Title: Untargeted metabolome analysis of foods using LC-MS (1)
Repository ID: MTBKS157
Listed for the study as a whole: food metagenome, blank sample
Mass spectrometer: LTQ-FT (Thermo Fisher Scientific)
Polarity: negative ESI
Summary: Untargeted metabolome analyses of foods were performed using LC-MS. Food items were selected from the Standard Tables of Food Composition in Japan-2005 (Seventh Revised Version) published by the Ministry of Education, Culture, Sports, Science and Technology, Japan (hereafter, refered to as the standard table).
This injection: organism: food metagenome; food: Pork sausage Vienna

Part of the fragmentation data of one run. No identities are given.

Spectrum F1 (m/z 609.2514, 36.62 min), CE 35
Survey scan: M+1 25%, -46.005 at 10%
> 30 %:
579.302
5–30 %:
463.383; 549.256; 561.330; 591.425
≤ 5 %:
446.210; 462.296; 489.213; 519.360; 563.035; 586.736

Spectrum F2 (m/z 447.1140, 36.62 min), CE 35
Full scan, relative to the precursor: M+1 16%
> 30 %:
429.149
5–30 %:
197.071; 249.202; 257.047; 267.162; 271.183; 314.097; 387.289; 415.250; 416.185
≤ 5 %:
183.084; 237.276; 285.090; 299.132; 306.367; 385.290; 403.324; 411.243

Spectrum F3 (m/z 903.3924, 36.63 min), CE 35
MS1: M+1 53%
> 30 %:
885.511
5–30 %:
884.879
≤ 5 %:
754.739; 823.476; 841.469

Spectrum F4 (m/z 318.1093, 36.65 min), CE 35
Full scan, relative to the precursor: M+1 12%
> 30 %:
300.121
5–30 %:
203.016

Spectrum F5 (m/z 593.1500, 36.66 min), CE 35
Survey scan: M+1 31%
> 30 %:
353.097; 473.185; 503.150
5–30 %:
383.209; 474.188; 575.268
≤ 5 %:
413.352; 455.190; 485.387; 504.187; 533.294

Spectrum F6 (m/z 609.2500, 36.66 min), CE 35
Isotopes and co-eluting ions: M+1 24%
> 30 %:
579.343
5–30 %:
463.408; 549.384; 591.305
≤ 5 %:
366.151; 416.291; 462.233; 489.269; 561.342; 592.348

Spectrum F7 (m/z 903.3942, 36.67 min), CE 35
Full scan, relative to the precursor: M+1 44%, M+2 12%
> 30 %:
885.376
5–30 %:
867.477

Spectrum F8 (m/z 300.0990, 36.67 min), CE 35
> 30 %:
283.103
5–30 %:
112.991; 186.082; 212.151; 238.160; 256.141
≤ 5 %:
221.121; 239.042

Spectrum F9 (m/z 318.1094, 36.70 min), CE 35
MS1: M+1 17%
> 30 %:
300.089
5–30 %:
203.070

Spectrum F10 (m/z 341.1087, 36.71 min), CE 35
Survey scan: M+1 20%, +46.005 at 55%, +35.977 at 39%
> 30 %:
160.882; 178.968; 323.122
5–30 %:
112.852; 119.040; 130.972; 143.088; 192.979; 193.789; 212.226; 225.184; 226.158; 260.830; 267.262; 294.933; 306.022; 324.177; 325.132

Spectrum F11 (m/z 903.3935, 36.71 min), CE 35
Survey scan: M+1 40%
> 30 %:
885.396
≤ 5 %:
867.361; 888.443

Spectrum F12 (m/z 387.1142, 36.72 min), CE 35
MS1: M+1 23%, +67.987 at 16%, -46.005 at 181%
> 30 %:
341.170
5–30 %:
239.223; 257.142; 297.192; 301.114; 342.042; 348.983; 351.093; 369.135
≤ 5 %:
176.938; 208.108; 223.204; 267.298; 279.201; 298.313; 300.071; 302.916; 369.875

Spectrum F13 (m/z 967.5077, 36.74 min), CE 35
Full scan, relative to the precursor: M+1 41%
> 30 %:
923.589
5–30 %:
905.547; 949.093; 949.697
≤ 5 %:
818.577; 819.316; 836.734; 862.619; 880.940; 893.792; 937.489

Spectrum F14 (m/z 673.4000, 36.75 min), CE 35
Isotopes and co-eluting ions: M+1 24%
> 30 %:
251.120; 655.524
5–30 %:
207.125; 215.065; 325.190; 419.321; 439.466; 445.232; 463.240; 536.457; 560.383; 611.370; 627.187; 629.245; 637.454; 649.909; 654.878; 656.463

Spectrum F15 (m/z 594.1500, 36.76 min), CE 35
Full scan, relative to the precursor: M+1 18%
> 30 %:
473.189
5–30 %:
353.148; 383.206; 474.193; 503.246; 504.288; 575.268; 576.306
≤ 5 %:
354.262; 384.188; 413.110; 452.363; 455.157; 485.225; 496.505; 585.513

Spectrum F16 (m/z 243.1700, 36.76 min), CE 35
> 30 %:
130.103; 199.162
≤ 5 %:
225.147

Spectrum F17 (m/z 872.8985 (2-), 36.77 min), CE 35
> 30 %:
684.594; 841.074; 855.659; 864.186; 999.438
5–30 %:
440.341; 693.473; 761.342; 762.417; 783.769; 800.478; 806.407; 837.259; 841.783; 846.988; 850.819; 854.838; 919.436

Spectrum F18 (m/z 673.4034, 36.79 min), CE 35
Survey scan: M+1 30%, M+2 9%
> 30 %:
251.043; 655.451
5–30 %:
207.178; 215.144; 344.424; 364.278; 419.434; 438.382; 439.376; 463.299; 492.688; 498.433; 504.298; 611.510; 629.365; 637.383; 656.330
≤ 5 %:
233.146

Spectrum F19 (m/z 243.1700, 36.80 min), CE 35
> 30 %:
130.002; 199.139
5–30 %:
225.145

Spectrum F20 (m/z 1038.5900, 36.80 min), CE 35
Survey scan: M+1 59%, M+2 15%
> 30 %:
583.456; 884.563; 994.578; 1007.364; 1008.572; 1016.414; 1020.494
5–30 %:
539.567; 840.650; 854.594; 946.713; 964.493; 990.458; 998.328; 999.317; 1001.524; 1023.045; 1023.706

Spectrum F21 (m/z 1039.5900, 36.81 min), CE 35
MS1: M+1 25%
> 30 %:
539.548; 584.459; 885.655; 991.462; 995.567; 1008.427; 1009.674; 1016.945; 1017.595; 1021.596
5–30 %:
583.337; 840.528; 841.569; 855.688; 884.962; 977.604; 999.175; 1020.898

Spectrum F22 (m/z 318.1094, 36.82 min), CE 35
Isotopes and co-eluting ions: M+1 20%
> 30 %:
301.115
≤ 5 %:
203.098; 203.994

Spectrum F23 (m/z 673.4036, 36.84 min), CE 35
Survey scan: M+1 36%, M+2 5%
> 30 %:
251.159; 655.548
5–30 %:
207.114; 215.036; 233.156; 364.335; 401.468; 419.323; 438.458; 439.442; 445.223; 516.367; 536.465; 560.335; 611.417; 629.566; 637.407; 656.436

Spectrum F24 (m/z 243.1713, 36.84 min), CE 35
> 30 %:
129.964; 199.204
5–30 %:
225.255

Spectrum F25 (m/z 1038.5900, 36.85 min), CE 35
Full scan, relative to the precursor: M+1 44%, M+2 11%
> 30 %:
539.478; 583.422; 884.483; 990.642; 994.640; 1007.000; 1007.760; 1008.660; 1016.453; 1020.527
5–30 %:
815.096; 840.370; 946.795; 964.626; 976.731; 1001.254; 1017.214; 1023.637

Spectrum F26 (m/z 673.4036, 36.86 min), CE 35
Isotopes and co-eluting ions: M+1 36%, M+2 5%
> 30 %:
251.163; 655.501; 656.409
5–30 %:
215.118; 252.206; 364.277; 420.312; 439.460; 445.544; 463.422; 560.385; 611.318; 612.255; 628.581; 630.477; 637.475; 638.566; 657.367

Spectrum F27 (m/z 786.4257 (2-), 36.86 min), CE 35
> 30 %:
599.570; 654.968; 664.186; 741.524; 742.646; 768.664
5–30 %:
501.413; 545.427; 608.825; 621.743; 655.579; 672.946; 710.929; 755.329; 756.047; 777.441; 858.497; 1337.735

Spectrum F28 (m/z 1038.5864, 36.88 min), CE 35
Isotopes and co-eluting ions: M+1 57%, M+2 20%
> 30 %:
583.372; 884.425; 990.435; 994.418; 1008.568; 1016.275; 1020.587
5–30 %:
539.634; 640.511; 653.501; 848.450; 854.533; 874.702; 910.791; 946.660; 964.578; 976.589; 1007.100

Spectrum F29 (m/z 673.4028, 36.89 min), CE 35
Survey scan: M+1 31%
> 30 %:
251.134; 655.498; 656.464
5–30 %:
215.218; 226.107; 252.083; 439.446; 463.492; 464.372; 536.467; 611.440; 612.689; 614.535; 629.422; 630.465; 637.719; 638.469; 652.855

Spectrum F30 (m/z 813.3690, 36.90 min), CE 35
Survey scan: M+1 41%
> 30 %:
649.356
5–30 %:
631.365; 790.714; 795.519
≤ 5 %:
534.310; 554.548; 592.180; 680.320; 711.960; 768.475; 777.463; 783.127; 791.701; 796.310

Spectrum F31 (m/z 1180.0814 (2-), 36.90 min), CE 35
> 30 %:
1153.270; 1162.273
5–30 %:
1144.186; 1149.016
≤ 5 %:
979.270; 988.200; 1038.420; 1096.037; 1131.007; 1131.636; 1163.157

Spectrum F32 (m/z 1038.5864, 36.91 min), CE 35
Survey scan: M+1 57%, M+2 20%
> 30 %:
583.300; 810.696; 884.662; 885.677; 991.694; 994.620; 995.642; 1008.595; 1009.592; 1020.453; 1021.706
5–30 %:
584.445; 937.299; 965.635; 998.745; 1001.983; 1007.162; 1024.553

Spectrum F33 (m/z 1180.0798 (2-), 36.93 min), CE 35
> 30 %:
1161.994
5–30 %:
1134.981; 1141.174; 1144.126; 1153.049; 1157.831
≤ 5 %:
615.965; 988.189; 1079.776; 1122.886; 1136.399; 1146.672; 1149.275; 1162.678

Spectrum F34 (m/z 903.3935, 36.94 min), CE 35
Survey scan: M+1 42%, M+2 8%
> 30 %:
885.641; 886.429
≤ 5 %:
867.697

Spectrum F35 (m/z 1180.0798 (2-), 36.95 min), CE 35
> 30 %:
1153.451; 1162.299
5–30 %:
1144.166
≤ 5 %:
1140.372; 1149.379; 1152.774; 1163.277

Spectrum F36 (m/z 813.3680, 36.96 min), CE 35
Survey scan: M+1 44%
> 30 %:
649.459
5–30 %:
631.514; 769.464; 795.544
≤ 5 %:
534.420; 657.483; 684.206; 698.610; 723.145; 723.980; 740.197; 783.119; 790.300; 790.910; 794.840

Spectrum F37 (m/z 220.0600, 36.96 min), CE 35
> 30 %:
127.905; 172.089
5–30 %:
148.029; 176.039
≤ 5 %:
184.942; 202.850

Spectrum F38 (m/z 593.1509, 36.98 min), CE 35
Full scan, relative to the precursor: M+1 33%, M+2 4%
> 30 %:
473.191; 503.242
5–30 %:
353.157; 354.229; 383.193; 474.233; 504.198; 575.205; 576.285
≤ 5 %:
384.236; 452.302; 455.210; 485.228; 496.232; 515.221; 557.223

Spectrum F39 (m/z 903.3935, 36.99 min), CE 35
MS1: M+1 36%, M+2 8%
> 30 %:
886.422
5–30 %:
885.432
≤ 5 %:
763.119; 868.130

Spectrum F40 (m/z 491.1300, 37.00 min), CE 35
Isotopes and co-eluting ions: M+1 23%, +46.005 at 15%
> 30 %:
329.187; 473.265
5–30 %:
175.096; 314.870; 367.172; 373.202; 385.208; 387.257; 391.186; 431.017; 447.093; 455.371; 472.654
≤ 5 %:
311.208; 331.104; 359.233; 403.170; 469.217

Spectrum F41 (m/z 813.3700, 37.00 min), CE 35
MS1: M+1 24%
> 30 %:
649.400
5–30 %:
534.376; 631.493; 698.106; 795.610
≤ 5 %:
603.290; 680.456; 681.531; 768.350; 783.048; 792.161; 794.425; 796.520

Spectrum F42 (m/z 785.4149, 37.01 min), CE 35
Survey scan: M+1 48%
> 30 %:
741.527
5–30 %:
763.277; 764.055; 767.477
≤ 5 %:
469.409; 581.982; 692.102; 709.523; 710.666; 743.079; 768.182

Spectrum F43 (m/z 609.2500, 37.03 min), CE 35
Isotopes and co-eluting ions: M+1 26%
> 30 %:
579.285
5–30 %:
463.360; 549.409; 591.342
≤ 5 %:
366.189; 446.371

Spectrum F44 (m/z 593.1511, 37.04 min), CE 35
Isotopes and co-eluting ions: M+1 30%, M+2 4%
> 30 %:
353.117; 473.175; 503.248
5–30 %:
354.134; 383.182; 474.216; 504.225; 575.150
≤ 5 %:
384.127; 413.076; 452.300; 455.325; 485.261; 515.203; 533.202; 545.334; 557.229; 576.391

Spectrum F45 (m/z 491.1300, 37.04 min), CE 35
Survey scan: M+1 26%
> 30 %:
473.202
5–30 %:
329.191; 347.223; 367.197; 369.277; 373.231; 385.307; 387.083; 391.045; 429.095; 431.068; 447.003; 455.491
≤ 5 %:
299.250; 348.994; 354.906; 448.205; 454.863

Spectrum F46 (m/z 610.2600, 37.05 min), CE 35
> 30 %:
579.314; 580.282
5–30 %:
463.223; 549.285; 591.315; 592.400
≤ 5 %:
462.233; 550.326

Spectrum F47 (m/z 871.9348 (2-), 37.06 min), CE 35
> 30 %:
538.284; 760.959; 854.138
5–30 %:
751.998; 761.578; 781.364; 799.482; 805.500; 818.438; 840.645; 849.241; 863.102; 944.579; 945.587; 1169.499; 1170.577; 1187.694
≤ 5 %:
643.581

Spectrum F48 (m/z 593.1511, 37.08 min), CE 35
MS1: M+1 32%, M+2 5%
> 30 %:
353.189; 473.187; 503.256
5–30 %:
383.233; 474.313; 575.196
≤ 5 %:
395.112; 413.145; 455.297; 485.169; 515.217; 517.196; 533.173; 545.252; 557.387; 574.382

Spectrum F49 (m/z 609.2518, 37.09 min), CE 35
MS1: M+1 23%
> 30 %:
579.312; 591.241
5–30 %:
462.257; 463.291; 549.299
≤ 5 %:
446.345; 592.339

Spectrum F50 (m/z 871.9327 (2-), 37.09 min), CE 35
> 30 %:
761.093; 854.083; 944.503; 1169.632
5–30 %:
494.414; 538.305; 751.908; 752.544; 781.516; 799.506; 832.005; 840.698; 849.704; 863.190; 945.497; 1170.603; 1187.635
≤ 5 %:
1285.717

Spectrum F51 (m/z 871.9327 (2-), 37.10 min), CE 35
> 30 %:
538.365; 752.203; 761.059; 854.157; 944.505
5–30 %:
494.291; 761.921; 781.377; 799.505; 840.756; 841.501; 850.276; 854.957; 863.020; 945.519; 1169.546; 1170.476; 1187.538

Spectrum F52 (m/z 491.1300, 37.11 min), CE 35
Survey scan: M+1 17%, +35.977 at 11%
> 30 %:
473.252
5–30 %:
174.977; 285.126; 315.116; 329.215; 367.212; 373.285; 387.197; 391.337; 403.330; 429.163; 431.068; 447.264; 455.235
≤ 5 %:
299.279; 311.353; 358.947; 401.286

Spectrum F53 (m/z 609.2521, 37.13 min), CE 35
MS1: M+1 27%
> 30 %:
579.286; 591.254
5–30 %:
549.425
≤ 5 %:
446.321; 462.243; 463.266; 520.321; 561.184; 592.243

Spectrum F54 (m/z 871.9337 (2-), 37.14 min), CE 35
> 30 %:
538.304; 752.068; 760.945; 853.874; 854.493; 944.458; 1169.660
5–30 %:
494.294; 761.549; 781.375; 782.451; 799.452; 840.460; 841.212; 945.470; 1151.535; 1170.783; 1187.496

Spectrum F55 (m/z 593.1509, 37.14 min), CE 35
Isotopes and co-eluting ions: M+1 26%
> 30 %:
353.054; 473.233
5–30 %:
383.286; 485.198; 503.318; 548.342; 574.177; 575.201
≤ 5 %:
354.026; 397.304; 474.285; 504.159; 515.131; 545.112; 583.769

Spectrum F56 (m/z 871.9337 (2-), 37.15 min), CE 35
> 30 %:
538.320; 752.307; 761.196; 854.177
5–30 %:
494.409; 730.304; 752.955; 761.984; 781.400; 799.554; 841.163; 849.919; 855.165; 863.186; 944.482; 945.503; 1169.546; 1170.664

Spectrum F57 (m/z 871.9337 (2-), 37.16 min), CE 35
> 30 %:
538.295; 752.301; 761.447; 854.253; 854.964; 863.214; 944.557; 1170.671
5–30 %:
494.338; 781.282; 799.485; 841.788; 850.186; 945.617; 1169.741; 1171.637; 1187.806; 1188.621

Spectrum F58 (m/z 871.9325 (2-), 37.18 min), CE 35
> 30 %:
538.322; 761.154; 841.089; 853.851; 854.568; 944.549; 945.611
5–30 %:
494.346; 752.058; 752.770; 781.279; 799.632; 800.585; 832.275; 863.019; 1169.667; 1170.791; 1187.654

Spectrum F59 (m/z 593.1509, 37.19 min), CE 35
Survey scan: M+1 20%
> 30 %:
353.252; 473.218; 503.259
5–30 %:
383.285; 395.354; 515.152; 574.341; 575.345
≤ 5 %:
384.153; 413.090; 455.253; 474.187; 494.584; 495.387; 501.320; 512.160; 531.450; 557.347

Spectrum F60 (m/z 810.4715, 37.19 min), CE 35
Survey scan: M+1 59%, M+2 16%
> 30 %:
792.549
5–30 %:
766.481; 775.494
≤ 5 %:
572.768; 625.710; 664.280; 673.284; 769.512; 779.292; 788.571

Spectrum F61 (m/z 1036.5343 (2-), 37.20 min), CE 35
> 30 %:
909.084; 924.148; 1003.545; 1005.373; 1012.444; 1019.154; 1021.408
5–30 %:
917.447; 930.633; 941.560; 946.156; 980.805; 990.783; 1014.404; 1018.354; 1275.256; 1452.879; 1868.456

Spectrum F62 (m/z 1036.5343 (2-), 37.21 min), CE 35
> 30 %:
909.331; 1003.842; 1005.961; 1012.421; 1013.062; 1014.883; 1019.066; 1021.681
5–30 %:
924.092; 930.955; 931.558; 945.890; 981.646; 990.650; 999.677; 1018.391; 1452.810; 1482.899

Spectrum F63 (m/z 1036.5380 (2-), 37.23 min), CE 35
> 30 %:
931.284; 1005.727; 1012.805; 1021.832
5–30 %:
554.137; 909.200; 946.001; 963.499; 981.734; 1004.097; 1006.635; 1015.109; 1018.480; 1019.428; 1020.294; 1452.588; 1453.829; 1482.773

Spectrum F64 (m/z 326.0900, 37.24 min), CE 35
> 30 %:
197.020; 308.189
5–30 %:
127.949; 282.018
≤ 5 %:
146.094; 152.993; 264.231; 290.108

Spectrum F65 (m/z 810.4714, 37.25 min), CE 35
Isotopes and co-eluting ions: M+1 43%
> 30 %:
792.550
5–30 %:
766.335; 775.527
≤ 5 %:
695.444; 733.024; 764.412; 779.321

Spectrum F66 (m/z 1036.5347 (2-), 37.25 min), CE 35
> 30 %:
909.710; 1006.130; 1013.152; 1013.792; 1022.377
5–30 %:
555.429; 716.788; 924.034; 931.804; 946.566; 981.951; 982.784; 991.491; 997.060; 1004.248; 1005.439; 1019.339; 1020.131

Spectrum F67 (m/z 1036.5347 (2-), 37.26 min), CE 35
> 30 %:
1005.257; 1012.575; 1021.524
5–30 %:
722.982; 724.424; 909.246; 928.014; 931.164; 933.211; 981.458; 992.714; 994.605; 1003.680; 1014.181; 1018.165; 1018.823; 1452.814; 1482.926

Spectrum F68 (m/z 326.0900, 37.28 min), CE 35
> 30 %:
197.075
5–30 %:
127.936; 282.105; 308.166
≤ 5 %:
264.068

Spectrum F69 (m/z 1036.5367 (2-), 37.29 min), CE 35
> 30 %:
931.379; 1005.879; 1012.822; 1018.857; 1021.761
5–30 %:
365.428; 909.415; 924.385; 947.040; 963.611; 981.854; 1003.693; 1004.822; 1015.037; 1019.590; 1020.593; 1452.752; 1453.784

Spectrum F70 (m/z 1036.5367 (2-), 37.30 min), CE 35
> 30 %:
846.651; 864.020; 930.803; 939.785; 962.770; 964.084; 992.669; 1003.479; 1005.361; 1012.718; 1015.202; 1018.578; 1021.490; 1944.643
5–30 %:
890.190; 897.223; 908.875; 1482.621

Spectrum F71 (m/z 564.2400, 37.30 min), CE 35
> 30 %:
529.206; 546.302
5–30 %:
485.205; 502.250
≤ 5 %:
260.024; 507.271; 519.230; 520.262; 547.277

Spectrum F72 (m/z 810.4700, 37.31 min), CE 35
> 30 %:
766.673; 792.627
5–30 %:
594.385; 765.968; 775.678; 779.904; 788.778; 792.002; 795.279
≤ 5 %:
345.180; 355.117; 537.564; 557.732; 640.276; 680.532; 695.573; 746.268; 778.021

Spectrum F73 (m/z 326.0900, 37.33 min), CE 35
> 30 %:
197.027; 308.041
5–30 %:
127.870; 282.144
≤ 5 %:
146.080; 264.002

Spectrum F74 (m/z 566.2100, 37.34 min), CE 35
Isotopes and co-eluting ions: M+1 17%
> 30 %:
451.284; 548.384
5–30 %:
420.219; 421.332; 433.401; 494.187; 499.161; 519.947; 530.226; 531.087; 535.373; 536.295; 547.173
≤ 5 %:
411.445; 450.116; 517.880; 543.691; 544.364
